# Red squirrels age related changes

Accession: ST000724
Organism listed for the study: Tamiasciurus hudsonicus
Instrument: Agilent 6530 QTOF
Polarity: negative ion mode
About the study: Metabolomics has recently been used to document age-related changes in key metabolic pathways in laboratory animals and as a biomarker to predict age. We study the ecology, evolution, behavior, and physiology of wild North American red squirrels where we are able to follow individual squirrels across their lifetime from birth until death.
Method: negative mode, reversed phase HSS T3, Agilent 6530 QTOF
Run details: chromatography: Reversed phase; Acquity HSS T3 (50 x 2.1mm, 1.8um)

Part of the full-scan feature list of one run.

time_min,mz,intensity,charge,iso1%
0.10,164.928,1.8e3,-,-
0.36,164.931,1.7e3,-,-
0.47,232.915,1.8e3,-,-
0.48,164.927,9.8e3,-,-
0.48,294.886,7.8e3,-,-
0.48,242.943,5.5e3,-,-
0.48,148.949,3.3e3,-,-
0.48,296.883,2.9e3,-,-
0.48,166.924,2.8e3,-,-
0.48,150.947,1.8e3,-,-
0.48,170.871,1.5e3,-,-
0.49,278.908,9.8e3,1,22
0.49,408.869,7.2e3,1,20
0.49,538.831,4.3e3,-,-
0.50,694.787,6.7e3,-,-
0.50,392.892,6.5e3,1,30
0.50,522.853,5.8e3,-,-
0.50,652.812,4.1e3,1,34
0.50,824.749,3.8e3,-,-
0.50,308.907,3.7e3,-,-
0.50,438.865,3.3e3,-,-
0.50,178.949,2.8e3,-,-
0.50,668.793,2.6e3,-,-
0.50,800.775,2.4e3,1,75
0.50,722.807,2.2e3,-,-
0.50,782.777,2.2e3,-,-
0.50,743.792,1.9e3,-,-
0.50,568.820,1.8e3,-,-
0.50,967.004,1.4e3,-,-
0.51,808.768,9.7e3,1,31
0.51,130.967,6.9e3,-,-
0.51,634.840,5.1e3,-,-
0.51,636.832,4.4e3,1,38
0.51,422.888,4.4e3,1,28
0.51,907.771,4.1e3,-,-
0.51,906.769,4.1e3,-,-
0.51,922.747,4.0e3,1,87
0.51,552.844,3.6e3,-,-
0.51,292.931,3.5e3,-,-
0.51,735.802,3.4e3,2,59
